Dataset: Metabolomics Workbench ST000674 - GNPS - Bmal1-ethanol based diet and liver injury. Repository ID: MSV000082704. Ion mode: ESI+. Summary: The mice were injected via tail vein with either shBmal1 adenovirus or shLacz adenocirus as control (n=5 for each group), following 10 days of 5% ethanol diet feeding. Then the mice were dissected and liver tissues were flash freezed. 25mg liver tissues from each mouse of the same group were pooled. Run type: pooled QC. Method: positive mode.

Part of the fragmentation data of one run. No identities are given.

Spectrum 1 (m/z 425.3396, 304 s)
[95.090: 2, 239.148: 9, 240.153: 5, 365.268: 11, 408.337: 7, 425.338: 100]

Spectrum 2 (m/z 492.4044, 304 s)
[59.062: 25, 60.085: 8, 100.115: 6, 102.129: 64, 251.050: 7, 307.103: 9, 363.170: 49, 391.292: 7, 411.104: 9, 419.235: 44, 475.181: 7, 475.274: 8, 475.297: 43, 492.401: 100]

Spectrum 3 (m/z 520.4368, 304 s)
[88.081: 3, 88.113: 76, 184.072: 10, 355.064: 4, 369.310: 4, 460.373: 15, 502.333: 11, 503.306: 5, 503.384: 3, 520.431: 100]

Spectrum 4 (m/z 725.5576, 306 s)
[184.073: 32, 335.118: 2, 335.133: 1, 362.265: 1, 413.253: 1, 506.260: 2, 507.260: 2, 542.433: 1, 542.483: 3, 643.292: 1, 666.457: 2, 684.208: 3, 708.544: 2, 725.552: 100]

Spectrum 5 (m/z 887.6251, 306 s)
[88.114: 5, 184.073: 2, 393.301: 1, 393.324: 2, 455.309: 14, 517.355: 6, 746.476: 2, 782.567: 2, 800.555: 4, 805.536: 2, 827.478: 4, 829.556: 7, 869.627: 2, 887.613: 100]

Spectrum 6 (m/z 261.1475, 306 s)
[98.975: 100, 99.978: 27, 99.988: 20, 140.004: 24, 141.006: 32, 141.037: 32, 158.999: 60, 159.038: 26, 159.908: 9, 160.036: 52, 201.055: 29, 201.090: 87]

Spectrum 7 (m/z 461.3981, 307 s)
[57.073: 4, 153.058: 4, 155.066: 4, 165.087: 3, 173.130: 4, 177.092: 7, 177.117: 6, 289.220: 6, 383.374: 4, 419.353: 31, 429.344: 3, 429.366: 19, 429.385: 16, 461.396: 100]

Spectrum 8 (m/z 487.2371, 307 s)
[147.022: 22, 165.036: 7, 319.123: 5, 361.099: 29, 417.153: 100, 417.170: 29, 487.241: 33]

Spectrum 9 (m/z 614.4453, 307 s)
[133.084: 1, 369.358: 2, 429.221: 4, 429.242: 3, 430.969: 4, 555.160: 2, 555.375: 31, 563.348: 3, 579.369: 4, 597.371: 4, 614.450: 100]

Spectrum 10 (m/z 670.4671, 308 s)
[119.086: 20, 135.075: 3, 239.244: 4, 279.090: 3, 385.295: 43, 501.355: 31, 519.368: 38, 653.409: 25, 653.447: 64, 653.479: 5, 653.501: 8, 670.466: 100]

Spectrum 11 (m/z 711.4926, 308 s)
[59.066: 42, 88.112: 18, 528.464: 75, 570.453: 31, 651.466: 100, 652.476: 17, 653.251: 17]

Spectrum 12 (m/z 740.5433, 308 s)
[88.112: 3, 266.284: 3, 267.218: 2, 341.238: 2, 359.258: 15, 364.261: 8, 557.460: 4, 581.489: 5, 599.507: 4, 681.460: 12, 722.511: 62, 740.538: 100]

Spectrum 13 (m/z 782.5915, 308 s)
[184.073: 49, 542.320: 3, 623.506: 16, 764.556: 100, 780.084: 3]

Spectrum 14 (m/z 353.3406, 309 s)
[59.063: 50, 69.068: 48, 74.101: 38, 127.085: 49, 279.267: 49, 293.160: 25, 294.136: 100, 311.173: 26]

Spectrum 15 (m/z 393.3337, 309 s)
[57.072: 1, 72.089: 2, 121.027: 1, 149.023: 27, 150.026: 25, 151.028: 15, 167.031: 2, 167.036: 2, 168.035: 3, 169.038: 3, 272.931: 2, 281.169: 3, 351.205: 5, 393.333: 100]

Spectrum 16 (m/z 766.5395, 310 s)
[129.054: 5, 184.074: 6, 359.256: 10, 364.266: 9, 385.265: 17, 607.495: 8, 607.517: 13, 625.495: 7, 681.557: 13, 698.528: 11, 707.497: 5, 748.525: 100, 749.407: 7, 766.535: 82]

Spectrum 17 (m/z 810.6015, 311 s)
[184.073: 21, 792.589: 73, 810.596: 100]

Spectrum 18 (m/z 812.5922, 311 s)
[184.073: 23, 627.534: 4, 794.572: 100]

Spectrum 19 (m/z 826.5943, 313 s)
[184.073: 19, 643.518: 6, 767.509: 11, 808.582: 95, 826.589: 100]

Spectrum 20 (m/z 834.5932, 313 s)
[184.074: 6, 236.240: 3, 264.268: 2, 474.466: 3, 492.478: 14, 510.482: 3, 649.514: 2, 651.498: 4, 651.535: 2, 774.513: 2, 775.500: 12, 776.482: 2, 816.593: 27, 834.587: 100]

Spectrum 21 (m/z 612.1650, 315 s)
[207.032: 21, 223.064: 31, 267.000: 10, 281.050: 100, 297.082: 51, 299.062: 11, 355.069: 97, 371.095: 7, 373.079: 15, 595.121: 8, 595.148: 19, 612.157: 100]

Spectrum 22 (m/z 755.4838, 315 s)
[184.074: 2, 264.051: 2, 514.443: 3, 514.464: 8, 572.510: 2, 638.445: 22, 697.526: 56, 755.489: 100]

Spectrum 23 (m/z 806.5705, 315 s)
[184.073: 6, 623.500: 10, 665.511: 1, 729.473: 1, 747.492: 16, 788.562: 11, 788.617: 1, 806.562: 100]

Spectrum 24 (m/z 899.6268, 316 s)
[100.113: 7, 622.480: 4, 638.445: 12, 697.501: 7, 697.526: 25, 698.516: 5, 698.530: 5, 716.533: 3, 781.575: 4, 795.491: 5, 795.502: 8, 839.502: 11, 840.498: 2, 899.615: 100]

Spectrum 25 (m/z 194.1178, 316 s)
[58.068: 2, 77.040: 4, 107.051: 23, 135.043: 48, 152.087: 5, 194.117: 100]

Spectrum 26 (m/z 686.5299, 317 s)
[184.074: 47, 280.259: 3, 474.462: 5, 514.460: 24, 638.419: 3, 638.447: 33, 657.531: 5, 675.545: 100, 676.554: 11, 686.522: 43]

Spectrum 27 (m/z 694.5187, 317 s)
[74.098: 6, 219.169: 4, 219.180: 3, 220.174: 3, 474.453: 5, 474.472: 6, 492.477: 6, 579.536: 30, 621.345: 28, 635.459: 3, 654.399: 4, 664.983: 12, 677.464: 3, 694.518: 100]

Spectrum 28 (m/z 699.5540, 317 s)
[184.072: 3, 514.461: 7, 515.460: 14, 516.465: 52, 639.463: 17, 640.458: 100]

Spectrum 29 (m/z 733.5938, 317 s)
[184.073: 27, 675.545: 100, 733.585: 40]

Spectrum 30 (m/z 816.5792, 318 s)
[184.073: 15, 363.288: 4, 638.448: 4, 697.535: 3, 698.519: 3, 756.505: 5, 756.551: 42, 757.518: 4, 758.569: 19, 784.549: 3, 798.537: 5, 798.586: 3, 798.609: 6, 816.582: 100]

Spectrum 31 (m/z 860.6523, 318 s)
[184.072: 5, 262.253: 24, 280.264: 3, 500.480: 13, 518.494: 85, 536.505: 15, 680.549: 5, 784.581: 20, 798.467: 3, 802.601: 9, 842.597: 100]

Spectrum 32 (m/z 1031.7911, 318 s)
[104.110: 4, 622.339: 11, 623.365: 18, 694.507: 8, 697.520: 57, 699.540: 12, 1031.789: 100]

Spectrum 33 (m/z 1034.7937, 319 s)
[638.428: 12, 643.297: 4, 643.321: 43, 644.325: 62, 697.528: 100, 698.537: 28, 1034.781: 50]

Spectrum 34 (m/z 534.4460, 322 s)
[88.114: 29, 106.088: 15, 165.089: 4, 397.050: 2, 419.236: 9, 439.121: 4, 439.143: 7, 493.217: 12, 517.225: 7, 534.451: 100]

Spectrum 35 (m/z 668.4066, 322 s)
[159.082: 11, 215.149: 7, 231.078: 8, 251.106: 5, 253.122: 10, 271.208: 4, 309.179: 4, 493.386: 4, 539.258: 8, 595.317: 25, 623.316: 4, 623.353: 8, 651.379: 100]

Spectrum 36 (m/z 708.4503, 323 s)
[88.114: 53, 259.201: 19, 492.479: 5, 494.502: 7, 501.499: 5, 518.515: 9, 524.483: 25, 525.496: 33, 525.514: 15, 621.352: 23, 648.166: 4, 648.498: 42, 649.494: 100]

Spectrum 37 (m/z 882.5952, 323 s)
[184.074: 2, 304.024: 2, 391.288: 1, 436.336: 1, 540.467: 1, 708.568: 1, 723.545: 4, 724.522: 1, 724.544: 2, 800.506: 1, 806.577: 10, 822.516: 12, 824.579: 20, 882.593: 100]

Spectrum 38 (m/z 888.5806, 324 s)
[184.072: 4, 441.284: 2, 441.306: 2, 469.359: 2, 575.280: 2, 705.483: 2, 724.546: 4, 811.505: 13, 812.605: 2, 829.478: 9, 870.617: 4, 870.657: 2, 871.506: 5, 888.579: 100]

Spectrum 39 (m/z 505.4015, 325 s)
[59.064: 94, 463.373: 6, 470.368: 8, 505.395: 100]

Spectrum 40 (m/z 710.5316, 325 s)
[88.114: 5, 146.983: 3, 514.448: 5, 514.468: 9, 540.473: 20, 638.456: 26, 639.455: 4, 651.467: 5, 651.503: 13, 664.462: 21, 697.521: 100, 698.529: 5, 710.529: 68]

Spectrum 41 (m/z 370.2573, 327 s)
[88.110: 7, 93.074: 5, 104.108: 2, 109.104: 1, 118.924: 2, 162.948: 18, 184.074: 7, 222.017: 16, 262.261: 12, 353.176: 5, 361.257: 17, 370.255: 100]

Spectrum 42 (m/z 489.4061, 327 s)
[58.074: 3, 59.062: 18, 137.090: 1, 431.362: 9, 489.404: 100]

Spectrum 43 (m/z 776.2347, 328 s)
[223.063: 6, 267.000: 6, 281.052: 17, 297.083: 6, 341.019: 17, 355.071: 43, 371.102: 40, 415.038: 3, 429.088: 24, 445.119: 22, 503.107: 15, 519.141: 6, 741.193: 17, 776.231: 100]

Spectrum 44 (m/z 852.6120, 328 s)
[184.073: 18, 793.523: 3, 834.599: 85, 852.607: 100]

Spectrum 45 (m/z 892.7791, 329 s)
[165.092: 45, 328.291: 3, 429.374: 77, 446.367: 3, 446.404: 12, 613.527: 17, 614.523: 25, 615.523: 100, 834.605: 4, 875.515: 4, 875.562: 22, 892.767: 13]

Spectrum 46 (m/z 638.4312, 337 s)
[88.113: 22, 279.115: 4, 335.180: 5, 397.062: 4, 453.125: 5, 509.189: 19, 565.250: 15, 621.306: 100, 638.431: 97]

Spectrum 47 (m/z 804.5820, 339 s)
[184.074: 100, 219.175: 64, 220.178: 74, 221.181: 30, 222.183: 5, 621.479: 5, 745.471: 6, 787.537: 24]

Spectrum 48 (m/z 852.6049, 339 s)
[184.073: 15, 793.532: 4, 834.596: 74, 852.601: 100]

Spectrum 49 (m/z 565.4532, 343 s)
[59.063: 21, 89.060: 2, 177.091: 3, 373.327: 3, 413.265: 3, 429.371: 16, 460.180: 2, 478.198: 7, 489.395: 58, 505.434: 5, 547.438: 9, 548.329: 3, 550.422: 5, 565.455: 100]

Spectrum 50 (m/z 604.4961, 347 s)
[57.074: 2, 74.099: 18, 81.072: 2, 88.113: 2, 345.198: 5, 429.374: 3, 531.375: 3, 531.413: 31, 531.436: 3, 604.496: 100]

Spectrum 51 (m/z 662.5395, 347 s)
[132.112: 1, 132.138: 43, 184.075: 18, 341.312: 4, 525.219: 6, 537.277: 7, 645.371: 14, 645.397: 5, 645.494: 2, 662.535: 100]

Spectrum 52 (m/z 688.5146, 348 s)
[133.085: 4, 177.108: 2, 184.070: 2, 221.141: 2, 250.254: 2, 503.280: 2, 503.308: 2, 503.319: 4, 508.502: 6, 547.470: 54, 688.517: 100]

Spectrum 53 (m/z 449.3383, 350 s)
[59.063: 49, 151.030: 2, 408.339: 4, 449.338: 100]

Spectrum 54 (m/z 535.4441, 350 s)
[59.062: 48, 59.088: 4, 139.077: 4, 307.104: 8, 363.167: 30, 398.046: 10, 445.368: 100, 485.410: 11, 503.418: 81, 517.444: 53]

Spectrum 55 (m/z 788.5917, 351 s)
[184.073: 16, 647.507: 11, 730.539: 100, 788.594: 34]

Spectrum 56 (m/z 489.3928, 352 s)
[131.087: 6, 137.095: 3, 149.099: 6, 165.087: 6, 169.089: 3, 177.089: 13, 205.134: 3, 233.155: 4, 359.286: 3, 373.314: 3, 401.384: 4, 411.376: 4, 429.374: 56, 489.393: 100]

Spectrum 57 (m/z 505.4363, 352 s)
[59.063: 20, 114.096: 1, 139.073: 4, 165.085: 3, 427.365: 7, 429.368: 16, 445.364: 26, 447.386: 23, 463.372: 7, 487.427: 10, 505.435: 100]

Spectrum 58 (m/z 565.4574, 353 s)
[59.064: 27, 120.995: 9, 193.011: 13, 194.021: 8, 284.120: 17, 290.184: 22, 361.203: 13, 429.385: 66, 445.368: 33, 446.376: 12, 489.376: 9, 489.401: 41, 548.408: 100, 550.408: 18]

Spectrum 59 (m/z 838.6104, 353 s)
[184.073: 14, 780.553: 100, 820.620: 7, 838.611: 32]

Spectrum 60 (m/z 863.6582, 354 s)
[264.269: 17, 265.272: 11, 491.503: 3, 502.494: 5, 503.500: 9, 520.510: 25, 521.512: 71, 538.521: 4, 539.522: 13, 603.539: 3, 683.572: 4, 805.558: 17, 845.619: 100]

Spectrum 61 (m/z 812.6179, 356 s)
[184.073: 24, 341.304: 5, 627.534: 66, 754.540: 6, 794.604: 79, 812.611: 100]

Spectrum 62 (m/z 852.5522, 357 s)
[184.073: 4, 647.499: 1, 652.538: 1, 669.485: 16, 793.475: 12, 793.544: 1, 794.551: 1, 794.580: 1, 834.600: 13, 849.859: 1, 852.548: 100]

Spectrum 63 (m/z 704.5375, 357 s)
[125.000: 7, 184.073: 100, 185.076: 40, 686.569: 9]

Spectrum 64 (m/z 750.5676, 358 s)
[184.073: 15, 359.257: 2, 392.299: 2, 565.514: 1, 609.493: 19, 703.567: 2, 715.568: 1, 750.558: 100]

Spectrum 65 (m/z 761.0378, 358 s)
[184.073: 27, 185.078: 4, 444.227: 6, 478.331: 7, 524.302: 5, 597.497: 7, 632.906: 6, 652.451: 2, 685.560: 6, 703.574: 69, 761.038: 100]

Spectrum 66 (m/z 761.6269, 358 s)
[184.073: 28, 703.577: 100]

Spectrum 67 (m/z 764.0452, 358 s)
[184.074: 23, 542.482: 9, 619.466: 11, 623.505: 100, 666.473: 6, 666.496: 6, 667.488: 15, 704.573: 11, 705.584: 53, 706.580: 24, 725.556: 53, 726.583: 9, 743.435: 6, 764.054: 43]

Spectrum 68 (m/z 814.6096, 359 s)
[184.073: 16, 756.552: 100, 796.612: 5, 814.601: 25]

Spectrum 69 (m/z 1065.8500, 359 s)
[184.073: 13, 542.505: 3, 666.482: 9, 703.571: 100, 704.576: 22, 725.555: 64, 726.548: 6, 726.573: 6, 1065.845: 28]

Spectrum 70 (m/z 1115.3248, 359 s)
[542.477: 6, 542.503: 4, 666.481: 22, 725.560: 100, 726.568: 17, 743.458: 6, 802.507: 7, 802.537: 26, 802.565: 6, 1115.337: 33]

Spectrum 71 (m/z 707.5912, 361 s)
[184.073: 15, 185.076: 9, 186.078: 11, 187.081: 3, 689.562: 1, 707.586: 100]

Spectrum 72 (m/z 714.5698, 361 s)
[184.073: 34, 542.490: 18, 573.487: 100, 666.482: 31, 667.481: 3, 703.573: 79, 704.578: 6]

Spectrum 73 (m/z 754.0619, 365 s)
[184.073: 51, 502.324: 4, 542.495: 14, 599.503: 6, 621.463: 4, 621.486: 9, 666.483: 31, 703.576: 65, 704.583: 8, 725.556: 100, 726.557: 9, 745.470: 14, 754.063: 29]

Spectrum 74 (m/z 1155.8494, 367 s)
[621.492: 11, 666.491: 13, 725.559: 100, 726.565: 35, 745.474: 16, 751.583: 27, 782.569: 19, 783.569: 10, 784.586: 8, 785.576: 8, 803.544: 7, 804.554: 92, 805.555: 13, 1124.818: 10]

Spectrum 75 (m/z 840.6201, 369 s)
[184.074: 12, 782.570: 100, 840.622: 21]

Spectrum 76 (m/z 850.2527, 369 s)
[223.063: 3, 266.999: 4, 281.051: 8, 297.082: 3, 341.017: 10, 355.071: 39, 371.102: 26, 429.087: 13, 445.119: 18, 503.108: 5, 519.140: 3, 577.123: 3, 815.213: 13, 850.251: 100]

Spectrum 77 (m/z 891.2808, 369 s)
[59.064: 7, 184.074: 9, 617.486: 2, 752.574: 1, 832.579: 1, 833.591: 22, 872.685: 3, 873.656: 5, 874.540: 3, 891.273: 100]

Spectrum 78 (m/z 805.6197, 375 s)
[146.982: 2, 184.074: 45, 600.508: 3, 621.487: 5, 622.490: 17, 645.483: 3, 745.479: 4, 746.483: 21, 769.479: 3, 782.569: 16, 783.573: 2, 787.607: 2, 805.617: 100]

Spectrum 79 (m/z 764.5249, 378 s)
[184.074: 8, 579.535: 21, 623.503: 100, 764.530: 68]

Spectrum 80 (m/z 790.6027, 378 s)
[184.074: 38, 605.553: 6, 649.517: 27, 732.556: 21, 782.569: 100]

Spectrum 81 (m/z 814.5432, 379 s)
[184.072: 42, 185.073: 3, 479.344: 3, 526.321: 4, 614.555: 3, 629.559: 18, 673.487: 7, 756.562: 14, 796.599: 5, 796.641: 4, 806.571: 100]

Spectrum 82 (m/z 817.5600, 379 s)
[184.073: 50, 185.076: 14, 645.478: 7, 676.522: 8, 758.576: 16, 759.570: 100, 769.471: 7, 770.491: 10, 782.557: 22, 783.568: 9, 804.554: 11, 805.554: 14, 806.568: 32, 809.588: 9]

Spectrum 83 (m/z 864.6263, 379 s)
[184.074: 13, 806.567: 100, 864.621: 21]

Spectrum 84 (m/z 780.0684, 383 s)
[184.073: 57, 185.077: 6, 575.505: 7, 597.486: 23, 721.475: 31, 758.570: 61, 759.571: 100, 760.575: 47, 761.577: 3]

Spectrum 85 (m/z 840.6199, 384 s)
[184.074: 16, 655.560: 4, 782.568: 100, 822.647: 6, 840.608: 27]

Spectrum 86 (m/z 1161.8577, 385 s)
[184.072: 18, 758.568: 100, 759.571: 43, 760.576: 6, 780.551: 14, 781.552: 20, 782.567: 78, 783.570: 42, 784.561: 5, 804.558: 8, 805.548: 10, 806.561: 13, 807.569: 6, 808.580: 32]

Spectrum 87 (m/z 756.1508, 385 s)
[184.073: 100, 185.076: 5, 478.341: 5, 496.340: 4, 599.523: 4]

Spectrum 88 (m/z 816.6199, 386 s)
[184.074: 16, 758.571: 100, 816.616: 25]

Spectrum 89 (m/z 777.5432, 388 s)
[184.072: 3, 478.329: 12, 490.297: 2, 502.265: 1, 502.330: 14, 521.304: 1, 575.506: 6, 637.420: 1, 649.428: 6, 664.280: 2, 737.441: 3, 758.566: 4, 759.565: 2, 777.542: 100]

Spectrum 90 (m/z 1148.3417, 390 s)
[184.073: 7, 597.482: 4, 721.484: 9, 758.564: 85, 759.575: 9, 780.551: 100, 781.555: 10, 1148.338: 24]

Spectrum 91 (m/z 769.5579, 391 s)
[184.073: 36, 575.505: 3, 580.538: 4, 597.487: 13, 626.523: 3, 627.525: 4, 628.530: 18, 721.479: 17, 758.569: 100, 759.570: 11]
